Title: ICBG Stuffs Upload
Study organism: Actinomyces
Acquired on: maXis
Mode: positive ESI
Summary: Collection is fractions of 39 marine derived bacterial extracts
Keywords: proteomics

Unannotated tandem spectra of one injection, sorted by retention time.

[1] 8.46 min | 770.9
1. (71.4 109)
2. (116.1 107)
3. (130.2 120)
4. (159.0 481)
5. (162.9 107)
6. (227.0 1000)
7. (230.9 130)
8. (240.9 111)
9. (294.9 171)
10. (297.0 107)
11. (361.1 109)
12. (362.9 144)
13. (364.3 139)
14. (561.3 107)
15. (767.5 125)
16. (767.7 148)
17. (768.3 118)
18. (771.2 111)

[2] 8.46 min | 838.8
1. (91.0 102)
2. (123.5 91)
3. (159.0 403)
4. (169.1 100)
5. (227.0 1000)
6. (227.0 168)
7. (228.0 142)
8. (294.9 153)
9. (301.2 99)
10. (362.9 283)
11. (420.9 95)
12. (430.9 166)
13. (451.0 97)
14. (706.9 89)
15. (777.7 119)
16. (805.0 91)
17. (836.5 93)
18. (839.0 93)

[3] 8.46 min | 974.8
1. (159.0 206)
2. (197.1 142)
3. (201.7 162)
4. (227.0 1000)
5. (271.0 249)
6. (298.9 125)
7. (311.2 125)
8. (311.2 139)
9. (332.9 139)
10. (362.9 168)
11. (430.9 638)
12. (498.9 214)
13. (566.9 177)
14. (626.9 151)
15. (703.8 139)
16. (833.6 128)
17. (897.6 130)
18. (903.7 142)

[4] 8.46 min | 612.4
1. (130.0 259)
2. (135.0 284)
3. (155.1 279)
4. (195.1 254)
5. (215.4 249)
6. (219.1 320)
7. (254.2 234)
8. (283.3 396)
9. (301.0 315)
10. (331.2 254)
11. (393.2 239)
12. (405.2 228)
13. (516.3 284)
14. (576.6 249)
15. (581.9 284)
16. (609.4 360)
17. (610.3 254)
18. (612.4 1000)

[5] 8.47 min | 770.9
1. (70.2 128)
2. (98.9 141)
3. (159.0 385)
4. (179.2 139)
5. (205.1 126)
6. (209.1 128)
7. (227.0 1000)
8. (232.9 123)
9. (255.1 159)
10. (294.9 219)
11. (362.9 227)
12. (363.9 123)
13. (542.8 144)
14. (584.4 123)
15. (729.0 136)
16. (740.0 134)
17. (769.0 146)
18. (770.7 174)

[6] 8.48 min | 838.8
1. (47.9 97)
2. (91.0 90)
3. (98.8 83)
4. (111.5 97)
5. (159.0 585)
6. (160.0 100)
7. (209.1 85)
8. (227.0 1000)
9. (227.1 93)
10. (263.1 85)
11. (294.9 112)
12. (355.0 109)
13. (362.9 145)
14. (430.9 197)
15. (450.8 85)
16. (527.4 85)
17. (686.6 86)
18. (837.0 95)

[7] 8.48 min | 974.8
1. (50.0 213)
2. (52.7 204)
3. (139.5 204)
4. (159.0 518)
5. (225.8 222)
6. (227.0 1000)
7. (227.7 191)
8. (229.0 257)
9. (240.9 191)
10. (294.9 235)
11. (341.3 217)
12. (362.9 248)
13. (392.8 217)
14. (430.9 487)
15. (563.9 196)
16. (620.4 196)
17. (703.6 196)
18. (932.6 226)

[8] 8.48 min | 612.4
1. (132.0 173)
2. (132.9 170)
3. (164.9 177)
4. (174.0 170)
5. (204.1 177)
6. (227.2 156)
7. (249.2 173)
8. (317.5 184)
9. (329.2 173)
10. (331.6 173)
11. (395.2 177)
12. (413.3 170)
13. (561.4 173)
14. (579.4 167)
15. (593.9 184)
16. (609.4 190)
17. (612.4 1000)
18. (612.5 160)

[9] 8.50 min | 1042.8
1. (45.9 217)
2. (139.9 230)
3. (159.0 258)
4. (166.7 249)
5. (221.6 217)
6. (226.9 1000)
7. (337.2 203)
8. (362.9 618)
9. (396.5 230)
10. (430.9 894)
11. (431.0 281)
12. (498.9 489)
13. (498.9 203)
14. (594.7 240)
15. (685.4 203)
16. (750.3 230)
17. (912.0 217)
18. (975.8 226)

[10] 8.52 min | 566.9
1. (70.4 206)
2. (91.0 215)
3. (107.5 215)
4. (150.3 167)
5. (159.0 1000)
6. (167.1 246)
7. (199.2 175)
8. (227.0 996)
9. (227.0 167)
10. (253.9 219)
11. (295.2 193)
12. (298.9 197)
13. (322.1 193)
14. (331.3 197)
15. (360.2 171)
16. (563.4 237)
17. (563.9 197)
18. (565.4 180)

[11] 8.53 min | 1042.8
1. (65.5 249)
2. (139.0 204)
3. (149.3 156)
4. (159.0 613)
5. (226.9 1000)
6. (228.0 204)
7. (294.9 260)
8. (362.9 294)
9. (379.2 164)
10. (383.3 164)
11. (387.2 175)
12. (406.3 171)
13. (429.1 178)
14. (430.9 606)
15. (441.2 178)
16. (473.4 178)
17. (498.9 372)
18. (634.9 238)

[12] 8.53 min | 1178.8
1. (133.0 270)
2. (226.9 1000)
3. (228.0 360)
4. (232.9 259)
5. (355.1 222)
6. (362.9 836)
7. (430.9 513)
8. (498.9 243)
9. (499.4 312)
10. (500.9 291)
11. (536.4 222)
12. (699.9 228)
13. (705.5 228)
14. (796.7 238)
15. (841.6 222)
16. (865.9 238)
17. (899.8 238)
18. (911.8 312)

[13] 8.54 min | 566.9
1. (83.5 105)
2. (91.0 431)
3. (122.0 110)
4. (156.5 130)
5. (159.0 726)
6. (167.0 110)
7. (227.0 1000)
8. (229.0 110)
9. (230.9 132)
10. (233.1 122)
11. (293.2 110)
12. (296.5 115)
13. (317.2 107)
14. (478.3 107)
15. (526.3 115)
16. (564.4 110)
17. (565.4 107)
18. (567.3 170)

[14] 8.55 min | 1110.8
1. (149.1 186)
2. (159.0 301)
3. (227.0 1000)
4. (301.2 217)
5. (318.2 181)
6. (352.2 226)
7. (362.9 226)
8. (371.3 239)
9. (373.2 190)
10. (415.2 181)
11. (430.9 504)
12. (451.9 186)
13. (524.2 199)
14. (643.1 208)
15. (688.5 217)
16. (771.6 195)
17. (779.4 226)
18. (838.8 186)

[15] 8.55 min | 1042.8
1. (109.6 129)
2. (135.0 137)
3. (193.1 159)
4. (227.0 1000)
5. (228.0 183)
6. (230.9 132)
7. (294.9 172)
8. (362.9 234)
9. (363.9 143)
10. (430.9 668)
11. (444.0 156)
12. (498.9 334)
13. (500.1 146)
14. (501.0 132)
15. (547.5 137)
16. (623.8 132)
17. (903.5 148)
18. (903.6 146)

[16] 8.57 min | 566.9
1. (53.4 145)
2. (60.3 154)
3. (72.0 142)
4. (91.0 272)
5. (114.4 172)
6. (159.0 535)
7. (164.9 151)
8. (218.5 151)
9. (227.0 1000)
10. (230.9 151)
11. (300.9 157)
12. (320.9 133)
13. (480.8 148)
14. (511.4 175)
15. (523.4 190)
16. (527.4 133)
17. (545.3 133)
18. (567.0 151)

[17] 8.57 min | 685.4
1. (152.0 132)
2. (158.1 104)
3. (159.0 139)
4. (160.0 113)
5. (165.1 104)
6. (169.7 111)
7. (238.1 109)
8. (251.1 113)
9. (266.0 111)
10. (359.0 104)
11. (436.9 116)
12. (650.4 132)
13. (650.9 118)
14. (652.4 182)
15. (682.4 170)
16. (683.4 111)
17. (685.4 1000)
18. (685.5 290)

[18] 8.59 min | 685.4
1. (67.4 125)
2. (159.0 221)
3. (192.1 150)
4. (214.1 128)
5. (227.0 165)
6. (230.9 198)
7. (241.1 140)
8. (249.1 140)
9. (375.3 190)
10. (431.4 128)
11. (650.9 228)
12. (651.9 140)
13. (652.9 128)
14. (663.8 140)
15. (683.4 135)
16. (683.6 195)
17. (685.4 1000)
18. (685.6 223)

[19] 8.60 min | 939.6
1. (129.0 184)
2. (159.0 188)
3. (227.0 471)
4. (264.1 242)
5. (288.2 201)
6. (289.2 184)
7. (298.9 201)
8. (301.2 209)
9. (333.2 197)
10. (413.8 201)
11. (415.2 229)
12. (457.2 184)
13. (533.4 213)
14. (535.4 184)
15. (639.4 188)
16. (839.1 209)
17. (935.3 184)
18. (939.6 1000)

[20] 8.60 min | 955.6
1. (121.0 380)
2. (132.5 380)
3. (227.0 1000)
4. (242.9 317)
5. (251.1 352)
6. (252.9 331)
7. (300.9 366)
8. (302.2 296)
9. (411.1 394)
10. (502.9 317)
11. (553.5 310)
12. (698.5 296)
13. (708.9 310)
14. (720.5 296)
15. (727.9 303)
16. (752.6 317)
17. (753.6 394)
18. (955.6 711)

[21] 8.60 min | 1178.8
1. (69.7 354)
2. (83.2 329)
3. (159.0 304)
4. (189.1 266)
5. (227.0 563)
6. (249.2 354)
7. (285.1 297)
8. (332.1 316)
9. (362.9 1000)
10. (430.9 671)
11. (449.3 272)
12. (566.9 285)
13. (572.8 342)
14. (634.9 260)
15. (701.4 342)
16. (711.8 323)
17. (846.3 297)
18. (1006.6 291)

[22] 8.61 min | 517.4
1. (159.0 283)
2. (174.0 219)
3. (193.1 214)
4. (226.9 219)
5. (250.1 283)
6. (267.2 267)
7. (279.2 278)
8. (311.1 257)
9. (385.2 214)
10. (403.3 225)
11. (413.3 321)
12. (430.3 289)
13. (515.3 273)
14. (515.4 1000)
15. (515.4 444)
16. (517.3 305)
17. (517.4 273)
18. (517.5 219)

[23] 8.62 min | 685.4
1. (178.4 165)
2. (184.9 118)
3. (194.2 129)
4. (227.0 139)
5. (239.1 116)
6. (320.9 121)
7. (321.2 144)
8. (373.2 185)
9. (385.2 118)
10. (416.9 131)
11. (518.9 159)
12. (556.8 118)
13. (587.6 126)
14. (627.6 131)
15. (660.4 123)
16. (682.4 219)
17. (683.5 249)
18. (685.4 1000)

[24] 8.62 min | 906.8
1. (46.9 173)
2. (50.9 166)
3. (120.6 199)
4. (141.9 220)
5. (159.0 534)
6. (163.1 159)
7. (226.9 1000)
8. (268.1 184)
9. (294.9 242)
10. (297.0 213)
11. (362.9 754)
12. (363.0 162)
13. (364.9 162)
14. (391.2 181)
15. (430.9 451)
16. (495.3 177)
17. (533.4 188)
18. (560.7 177)

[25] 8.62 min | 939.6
1. (122.1 214)
2. (136.0 230)
3. (167.6 296)
4. (184.9 230)
5. (227.0 877)
6. (234.9 235)
7. (286.1 291)
8. (301.4 235)
9. (305.9 275)
10. (306.2 235)
11. (351.1 296)
12. (389.6 271)
13. (469.8 250)
14. (612.6 240)
15. (675.4 235)
16. (678.9 240)
17. (729.0 230)
18. (939.6 1000)

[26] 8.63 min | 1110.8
1. (58.6 320)
2. (63.9 250)
3. (119.5 295)
4. (158.3 310)
5. (159.0 260)
6. (227.0 1000)
7. (294.9 415)
8. (300.1 270)
9. (329.2 245)
10. (329.3 235)
11. (362.9 785)
12. (399.2 270)
13. (430.9 660)
14. (566.9 265)
15. (634.7 330)
16. (683.4 230)
17. (803.9 230)
18. (1045.6 255)

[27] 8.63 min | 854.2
1. (98.6 186)
2. (158.2 197)
3. (159.0 292)
4. (213.1 170)
5. (227.0 1000)
6. (227.1 201)
7. (244.0 242)
8. (262.9 178)
9. (311.9 239)
10. (381.3 193)
11. (443.4 174)
12. (524.8 174)
13. (534.8 216)
14. (556.8 193)
15. (614.9 197)
16. (624.9 189)
17. (852.6 273)
18. (854.2 254)

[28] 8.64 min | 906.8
1. (77.0 101)
2. (159.0 156)
3. (160.0 95)
4. (211.1 107)
5. (212.4 115)
6. (220.2 95)
7. (227.0 1000)
8. (284.3 101)
9. (319.2 93)
10. (362.9 152)
11. (373.2 107)
12. (387.3 101)
13. (430.9 342)
14. (456.9 103)
15. (495.3 113)
16. (566.9 229)
17. (671.7 111)
18. (707.5 95)

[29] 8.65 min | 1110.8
1. (118.3 262)
2. (159.0 233)
3. (183.1 243)
4. (189.5 228)
5. (226.9 1000)
6. (229.0 233)
7. (272.0 238)
8. (361.9 223)
9. (362.9 384)
10. (367.0 286)
11. (537.2 277)
12. (566.9 427)
13. (579.0 233)
14. (629.7 272)
15. (634.3 223)
16. (749.8 286)
17. (1004.7 228)
18. (1088.6 281)

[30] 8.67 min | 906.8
1. (83.7 107)
2. (159.0 383)
3. (160.0 107)
4. (177.9 113)
5. (227.0 1000)
6. (283.5 96)
7. (294.9 135)
8. (356.3 103)
9. (362.9 295)
10. (363.9 96)
11. (430.9 233)
12. (470.8 133)
13. (529.0 126)
14. (656.6 99)
15. (737.1 101)
16. (880.7 99)
17. (903.5 109)
18. (904.9 105)
